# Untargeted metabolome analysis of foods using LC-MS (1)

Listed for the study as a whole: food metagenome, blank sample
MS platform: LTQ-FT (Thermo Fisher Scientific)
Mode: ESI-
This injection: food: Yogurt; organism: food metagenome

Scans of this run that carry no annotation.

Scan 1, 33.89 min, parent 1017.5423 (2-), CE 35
986.802 ... 999; 999.783 ... 250; 977.845 ... 250; 993.546 ... 244; 995.763 ... 237; 781.570 ... 135; 994.539 ... 76; 960.453 ... 61; 1023.574 ... 54; 1000.647 ... 43; 782.582 ... 40; 964.516 ... 36; 955.547 ... 35; 878.539 ... 33; 949.497 ... 33; 975.403 ... 33; 1008.629 ... 32; 950.630 ... 29.

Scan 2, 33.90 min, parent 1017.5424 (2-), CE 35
986.624 ... 999; 993.446 ... 325; 977.651 ... 250; 999.477 ... 243; 781.603 ... 215; 995.664 ... 197; 1023.559 ... 104; 949.531 ... 87; 1000.165 ... 79; 964.610 ... 65; 878.588 ... 57; 931.494 ... 57; 955.535 ... 49; 975.479 ... 34; 790.492 ... 34; 994.410 ... 31; 834.453 ... 25; 1138.303 ... 24.

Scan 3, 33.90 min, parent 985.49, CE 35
940.428 ... 999; 966.480 ... 976; 800.498 ... 410; 967.530 ... 382; 922.552 ... 272; 941.529 ... 204; 799.519 ... 141; 923.528 ... 140; 954.513 ... 78; 756.579 ... 62; 755.730 ... 58; 801.512 ... 58; 921.781 ... 51; 798.682 ... 49; 838.487 ... 49; 968.547 ... 42; 948.539 ... 42; 638.412 ... 42.

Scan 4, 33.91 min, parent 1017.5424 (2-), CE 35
987.293 ... 999; 986.684 ... 448; 995.925 ... 321; 999.900 ... 314; 993.491 ... 257; 977.895 ... 221; 1000.565 ... 195; 781.595 ... 181; 994.564 ... 171; 978.622 ... 134; 782.532 ... 89; 964.922 ... 83; 1023.528 ... 78; 996.603 ... 73; 955.872 ... 55; 1009.398 ... 55; 1008.656 ... 54; 949.380 ... 52.

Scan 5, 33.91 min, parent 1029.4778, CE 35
987.475 ... 999; 986.471 ... 817; 943.418 ... 153; 942.488 ... 138; 857.497 ... 68; 985.493 ... 55; 901.541 ... 48; 969.463 ... 46; 858.449 ... 46; 968.390 ... 41; 1013.516 ... 32; 1012.407 ... 31; 839.392 ... 28; 902.591 ... 24; 941.652 ... 23; 801.507 ... 22; 800.465 ... 22; 813.394 ... 21.

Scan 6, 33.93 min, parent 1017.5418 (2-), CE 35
986.768 ... 999; 995.735 ... 278; 977.819 ... 263; 1000.283 ... 261; 993.505 ... 214; 999.505 ... 207; 781.636 ... 123; 964.794 ... 96; 955.756 ... 76; 1023.430 ... 70; 949.503 ... 66; 994.543 ... 61; 960.279 ... 47; 878.510 ... 40; 931.465 ... 39; 782.688 ... 34; 938.485 ... 27; 975.526 ... 25.

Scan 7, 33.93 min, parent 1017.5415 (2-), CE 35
986.601 ... 999; 977.523 ... 300; 993.536 ... 276; 995.558 ... 224; 999.553 ... 223; 781.585 ... 173; 1000.167 ... 113; 964.613 ... 101; 1023.593 ... 80; 949.469 ... 70; 955.580 ... 57; 931.455 ... 49; 938.168 ... 41; 913.600 ... 39; 975.662 ... 37; 878.427 ... 36; 851.152 ... 36; 978.196 ... 34.

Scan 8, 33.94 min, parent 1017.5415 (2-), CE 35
987.017 ... 999; 1000.201 ... 364; 987.708 ... 236; 995.896 ... 229; 978.226 ... 222; 1991.256 ... 190; 993.501 ... 146; 994.542 ... 132; 781.481 ... 131; 965.043 ... 81; 996.623 ... 59; 782.614 ... 58; 956.046 ... 57; 1024.535 ... 52; 977.531 ... 49; 1008.947 ... 47; 949.449 ... 42; 950.547 ... 34.

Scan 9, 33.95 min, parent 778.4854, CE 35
438.306 ... 999; 439.311 ... 262; 292.313 ... 158; 760.528 ... 155; 242.175 ... 125; 226.245 ... 97; 761.593 ... 86; 551.530 ... 66; 394.388 ... 63; 420.291 ... 56; 535.408 ... 54; 293.252 ... 41; 536.495 ... 37; 717.581 ... 28; 552.492 ... 28; 356.409 ... 26; 246.144 ... 26; 243.158 ... 24.

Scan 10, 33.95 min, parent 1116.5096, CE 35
1072.545 ... 999; 1073.590 ... 457; 1028.532 ... 178; 943.518 ... 96; 1029.583 ... 84; 987.468 ... 79; 1054.511 ... 54; 944.599 ... 43; 1098.451 ... 43; 925.444 ... 35; 799.491 ... 34; 988.594 ... 34; 1055.456 ... 30; 1099.563 ... 26; 969.480 ... 25; 899.446 ... 21; 843.474 ... 20.

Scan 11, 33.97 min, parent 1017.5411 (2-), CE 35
986.793 ... 999; 999.624 ... 363; 995.719 ... 301; 993.473 ... 286; 977.748 ... 274; 781.623 ... 187; 964.724 ... 93; 949.554 ... 88; 994.507 ... 61; 1023.502 ... 61; 1000.712 ... 51; 975.543 ... 47; 1008.688 ... 40; 931.373 ... 38; 955.588 ... 37; 878.480 ... 36; 956.250 ... 29; 1903.911 ... 28.

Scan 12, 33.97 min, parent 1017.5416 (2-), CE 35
986.579 ... 999; 999.668 ... 322; 993.489 ... 274; 977.578 ... 272; 995.544 ... 243; 781.489 ... 174; 964.521 ... 71; 949.485 ... 68; 1023.486 ... 64; 955.490 ... 47; 960.155 ... 45; 931.455 ... 40; 938.201 ... 34; 973.615 ... 34; 999.040 ... 34; 975.542 ... 33; 834.556 ... 28; 1120.563 ... 26.

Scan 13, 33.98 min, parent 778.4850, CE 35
438.303 ... 999; 439.329 ... 265; 760.541 ... 160; 242.158 ... 149; 292.227 ... 146; 761.621 ... 124; 226.228 ... 96; 394.322 ... 60; 551.391 ... 54; 552.418 ... 51; 420.420 ... 51; 535.393 ... 43; 356.301 ... 29; 553.444 ... 26; 633.509 ... 26; 293.324 ... 26; 227.227 ... 25; 436.105 ... 25.

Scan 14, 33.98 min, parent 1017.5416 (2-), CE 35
1998.831 ... 999; 987.040 ... 491; 1000.116 ... 211; 978.051 ... 141; 996.000 ... 120; 993.385 ... 92; 994.478 ... 90; 781.593 ... 73; 987.770 ... 67; 965.229 ... 46; 1008.891 ... 43; 782.491 ... 38; 955.881 ... 26; 950.478 ... 24; 1001.069 ... 23; 949.475 ... 23; 878.604 ... 22.

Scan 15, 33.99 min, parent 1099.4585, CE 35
1081.473 ... 999; 1082.435 ... 503; 1055.442 ... 266; 1037.443 ... 184; 1056.563 ... 165; 1038.510 ... 104; 711.372 ... 100; 613.372 ... 99; 1063.477 ... 86; 1064.446 ... 56; 569.312 ... 45; 1019.405 ... 42; 614.411 ... 32; 667.353 ... 28; 953.367 ... 27; 712.447 ... 27; 1020.558 ... 22; 595.375 ... 21.

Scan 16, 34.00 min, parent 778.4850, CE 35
438.325 ... 999; 439.383 ... 274; 760.539 ... 187; 242.162 ... 162; 226.198 ... 126; 761.517 ... 117; 292.275 ... 114; 535.431 ... 87; 551.350 ... 61; 394.345 ... 57; 420.356 ... 40; 224.153 ... 34; 356.369 ... 33; 293.213 ... 31; 436.216 ... 30; 536.494 ... 28; 552.391 ... 25; 227.230 ... 25.

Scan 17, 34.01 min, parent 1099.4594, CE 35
1081.495 ... 999; 1082.431 ... 408; 1055.473 ... 313; 1037.457 ... 186; 1056.533 ... 125; 711.396 ... 101; 613.392 ... 97; 1063.470 ... 87; 1038.442 ... 83; 1064.461 ... 41; 569.348 ... 35; 1019.540 ... 34; 595.272 ... 25; 667.400 ... 23; 369.266 ... 22; 467.251 ... 21.

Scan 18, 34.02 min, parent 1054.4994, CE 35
909.647 ... 999; 1006.458 ... 780; 1036.487 ... 743; 1024.473 ... 675; 1012.507 ... 344; 1037.465 ... 329; 891.513 ... 229; 879.586 ... 210; 739.444 ... 128; 648.368 ... 99; 503.494 ... 98; 921.381 ... 72; 1018.479 ... 63; 892.587 ... 58; 939.419 ... 55; 709.359 ... 52; 922.464 ... 52; 994.531 ... 52.

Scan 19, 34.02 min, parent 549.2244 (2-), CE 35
540.429 ... 999; 531.305 ... 95; 518.452 ... 44; 531.921 ... 41; 613.388 ... 36; 711.346 ... 25; 527.453 ... 24; 369.241 ... 22.

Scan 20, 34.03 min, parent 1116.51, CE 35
1073.488 ... 999; 1074.484 ... 253; 1029.467 ... 173; 944.546 ... 76; 988.415 ... 73; 1055.499 ... 53; 1030.606 ... 53; 1099.470 ... 48; 926.506 ... 32; 800.535 ... 27; 945.500 ... 22; 943.719 ... 21.

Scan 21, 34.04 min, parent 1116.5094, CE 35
1072.527 ... 999; 1028.570 ... 191; 943.440 ... 109; 987.518 ... 74; 1054.535 ... 53; 1098.422 ... 42; 925.573 ... 39; 799.556 ... 38; 899.552 ... 25.

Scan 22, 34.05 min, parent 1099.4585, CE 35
1081.449 ... 999; 1055.458 ... 353; 1037.446 ... 221; 613.452 ... 103; 1063.474 ... 93; 711.306 ... 70; 569.454 ... 39; 1019.466 ... 38; 369.284 ... 25; 595.309 ... 25; 953.473 ... 21; 467.272 ... 20.

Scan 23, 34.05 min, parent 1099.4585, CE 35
1081.486 ... 999; 1082.443 ... 515; 1055.447 ... 329; 1037.425 ... 209; 1056.547 ... 169; 1038.535 ... 141; 613.342 ... 113; 711.320 ... 92; 1063.436 ... 84; 1064.438 ... 57; 569.406 ... 43; 710.676 ... 31; 667.293 ... 29; 614.344 ... 28; 1020.550 ... 28; 595.369 ... 26; 1019.491 ... 25; 712.289 ... 24.

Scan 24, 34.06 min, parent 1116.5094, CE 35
1073.520 ... 999; 1074.592 ... 291; 1029.543 ... 153; 1072.801 ... 98; 944.535 ... 87; 988.508 ... 73; 1030.591 ... 61; 1055.404 ... 52; 1099.480 ... 43; 945.562 ... 32; 926.531 ... 28; 800.456 ... 27; 943.609 ... 24; 1028.669 ... 24; 970.467 ... 23; 989.602 ... 22.

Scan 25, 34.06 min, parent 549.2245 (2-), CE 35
540.437 ... 999; 531.508 ... 131; 518.518 ... 48; 711.192 ... 37; 613.320 ... 34; 527.417 ... 24; 369.246 ... 21.

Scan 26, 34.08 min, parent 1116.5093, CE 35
1072.488 ... 999; 1028.516 ... 189; 943.530 ... 105; 987.458 ... 71; 1098.507 ... 57; 1054.576 ... 57; 925.536 ... 35; 799.442 ... 30; 899.627 ... 27; 969.490 ... 22.

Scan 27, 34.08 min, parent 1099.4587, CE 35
1081.430 ... 999; 1055.465 ... 320; 1037.424 ... 237; 1063.472 ... 103; 613.323 ... 96; 711.315 ... 84; 569.349 ... 42; 1019.466 ... 30; 595.342 ... 28; 467.152 ... 21.

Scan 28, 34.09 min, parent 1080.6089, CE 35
1050.594 ... 999; 1062.591 ... 230; 1032.585 ... 134; 847.552 ... 77; 865.610 ... 67; 1002.587 ... 67; 1020.740 ... 33; 778.597 ... 29; 1033.611 ... 28.

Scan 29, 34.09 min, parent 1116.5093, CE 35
1073.464 ... 999; 1074.488 ... 281; 1029.468 ... 141; 988.533 ... 75; 944.521 ... 73; 1099.475 ... 49; 1055.462 ... 48; 1030.588 ... 46; 926.421 ... 31; 1028.779 ... 25; 800.423 ... 23; 970.442 ... 22.

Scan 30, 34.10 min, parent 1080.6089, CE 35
1050.666 ... 999; 1051.616 ... 626; 1062.551 ... 245; 1063.615 ... 151; 1032.600 ... 140; 847.587 ... 109; 1033.628 ... 108; 865.608 ... 80; 1002.555 ... 62; 848.590 ... 54; 1003.634 ... 50; 866.582 ... 39; 778.596 ... 37; 1020.706 ... 35; 1015.711 ... 26.
